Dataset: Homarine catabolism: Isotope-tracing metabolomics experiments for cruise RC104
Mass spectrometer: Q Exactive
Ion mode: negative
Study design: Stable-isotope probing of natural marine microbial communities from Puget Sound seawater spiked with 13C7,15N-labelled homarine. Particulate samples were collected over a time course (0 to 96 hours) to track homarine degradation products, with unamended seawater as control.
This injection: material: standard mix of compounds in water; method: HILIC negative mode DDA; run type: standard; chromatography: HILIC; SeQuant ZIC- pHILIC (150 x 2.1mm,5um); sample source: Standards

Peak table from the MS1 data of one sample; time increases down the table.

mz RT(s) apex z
585.2145 457 1.5e4 -
114.9006 457 1.2e4 -
157.0861 457 1.1e4 -
61.0058 457 1.0e4 -
138.0186 459 3.5e4 -
101.0344 459 1.4e4 -
250.0365 459 1.3e4 -
246.9296 461 1.7e4 -
110.0429 461 1.1e4 -
96.9105 461 1.1e4 -
211.2802 463 3.9e4 -
101.9796 463 1.8e4 -
61.0254 463 1.0e4 -
93.0000 463 9.9e3 -
122.0348 464 6.8e4 -
108.0191 464 6.0e4 -
134.0349 464 6.0e4 -
63.9913 464 5.4e4 -
144.9744 464 5.3e4 -
133.0509 464 4.9e4 -
116.0341 464 4.6e4 -
134.0461 464 4.5e4 -
126.9039 464 4.2e4 -
96.9836 464 3.9e4 -
66.0085 464 3.9e4 -
135.0666 464 3.7e4 -
96.9589 464 3.5e4 -
175.0617 464 3.1e4 -
130.0498 464 2.9e4 -
147.0666 464 2.6e4 -
112.0504 464 2.6e4 -
159.0662 464 2.6e4 -
108.0555 464 2.2e4 -
161.0451 464 1.9e4 -
134.0713 464 1.8e4 -
96.9343 464 1.6e4 -
115.0501 464 1.5e4 -
140.0455 464 1.5e4 -
94.0286 464 1.5e4 -
149.0458 464 1.5e4 -
132.0191 464 1.1e4 -
212.0371 464 1.0e4 -
148.0506 465 5.3e4 -
123.0189 466 1.3e4 -
133.0397 468 1.0e4 -
212.2372 469 2.6e4 -
152.0343 469 1.6e4 -
87.0187 469 1.1e4 -
188.0921 471 2.7e4 -
115.0025 471 1.0e4 -
121.0283 473 4.1e4 -
222.7643 473 3.2e4 -
169.8488 473 1.7e4 -
143.0704 473 1.5e4 -
142.9162 475 3.3e4 -
159.0662 475 1.7e4 -
167.8508 475 1.2e4 -
120.0555 476 5.4e4 -
140.9182 476 3.6e4 -
224.7625 476 1.8e4 -
141.9653 476 1.4e4 -
94.0286 476 1.3e4 -
350.0717 477 5.0e4 -
267.0867 477 4.2e4 -
211.9122 477 3.3e4 -
383.1683 477 2.0e4 -
288.0714 478 5.8e4 -
150.0411 478 3.4e4 -
157.0106 478 1.2e4 -
328.0514 478 1.2e4 -
346.0618 478 9.8e3 -
178.8145 480 2.6e4 -
533.1862 480 2.5e4 -
329.0852 480 1.7e4 -
173.9567 480 1.3e4 -
101.9797 480 1.2e4 -
71.0126 481 4.6e4 -
306.0694 481 4.1e4 -
118.0399 481 4.0e4 -
164.0344 481 3.1e4 -
355.1874 481 1.5e4 -
176.8166 481 1.3e4 -
152.0456 481 1.2e4 -
61.0170 482 5.8e4 -
161.0297 482 4.2e4 -
228.0696 482 2.4e4 -
163.0059 482 2.0e4 -
176.0569 482 1.9e4 -
328.0639 482 1.7e4 -
555.1684 482 1.3e4 -
107.0490 482 1.2e4 -
154.9464 484 2.9e4 -
115.0057 484 1.2e4 -
61.0076 484 1.1e4 -
322.0469 484 1.1e4 -
61.0361 485 3.4e4 -
160.9485 485 1.8e4 -
267.0737 485 1.3e4 -
103.0388 485 1.1e4 -
242.1033 486 1.3e4 -
211.2797 489 4.2e4 -
223.0001 489 2.5e4 -
405.1196 489 1.7e4 -
139.0199 489 1.5e4 -
427.1015 489 1.1e4 -
68.0129 490 5.7e4 -
123.0552 490 5.1e4 -
65.0132 490 4.8e4 -
235.9533 490 3.0e4 -
159.0662 490 2.5e4 -
152.9703 490 2.1e4 -
162.0664 490 2.0e4 -
299.0353 491 1.5e4 -
77.9683 491 1.3e4 -
194.9052 491 1.3e4 -
277.0533 492 2.0e4 -
152.0343 492 1.0e4 -
301.9777 492 1.0e4 -
93.9716 492 1.0e4 -
212.0187 494 2.8e4 -
196.0129 494 1.4e4 -
78.9656 494 1.3e4 -
79.9561 495 3.9e4 -
178.0148 495 2.9e4 -
178.0022 496 3.5e4 -
222.0050 496 1.3e4 -
145.0509 498 3.7e4 -
117.0909 498 1.5e4 -
236.0058 498 1.4e4 -
176.9831 500 5.6e4 -
133.0509 500 2.7e4 -
210.9591 500 9.8e3 -
121.0508 501 5.3e4 -
212.8737 501 4.2e4 -
144.0656 501 2.0e4 -
126.9039 501 1.9e4 -
87.0075 501 1.7e4 -
61.0256 501 1.7e4 -
175.0618 501 1.5e4 -
100.0028 501 1.3e4 -
124.0004 501 1.2e4 -
127.0501 501 1.1e4 -
61.0105 501 1.1e4 -
147.0190 501 1.1e4 -
166.9566 503 2.0e4 -
216.9761 503 1.7e4 -
107.9329 503 1.6e4 -
156.0005 504 3.9e4 -
239.9794 504 2.4e4 -
328.9672 504 1.6e4 -
157.0053 505 4.3e4 -
194.9813 507 5.8e4 -
216.9632 507 2.5e4 -
136.9903 507 2.0e4 -
61.0051 507 1.3e4 -
61.0361 508 4.0e4 -
61.0069 508 1.3e4 -
238.9484 508 1.2e4 -
138.0186 509 3.6e4 -
61.9980 509 3.0e4 -
61.9913 509 1.2e4 -
116.0786 509 1.2e4 -
121.0283 510 4.7e4 -
62.9929 510 1.3e4 -
160.9535 510 1.1e4 -
184.0067 510 1.1e4 -
174.9736 510 9.8e3 -
368.0414 512 3.6e4 -
94.9735 512 1.8e4 -
93.0001 512 1.3e4 -
157.0104 512 1.3e4 -
119.0338 512 1.2e4 -
151.0252 513 3.9e4 -
104.9267 514 1.2e4 -
282.0582 515 4.5e4 -
61.0019 515 1.8e4 -
243.0753 515 1.3e4 -
264.0602 517 2.8e4 -
83.0126 517 1.8e4 -
134.0349 519 5.2e4 -
145.0510 519 4.9e4 -
159.0663 519 1.9e4 -
135.0664 519 1.6e4 -
114.9005 519 1.3e4 -
99.9245 519 1.1e4 -
300.0088 521 1.2e4 -
88.0028 522 1.4e4 -
152.0343 522 1.2e4 -
211.2795 523 3.8e4 -
170.9960 523 1.4e4 -
112.0392 523 1.3e4 -
147.0441 523 1.2e4 -
133.9437 523 1.0e4 -
129.0546 525 2.0e4 -
123.9009 526 5.5e4 -
123.0552 526 4.2e4 -
164.0708 526 2.4e4 -
125.8991 526 2.3e4 -
142.0500 526 1.6e4 -
105.0181 526 1.5e4 -
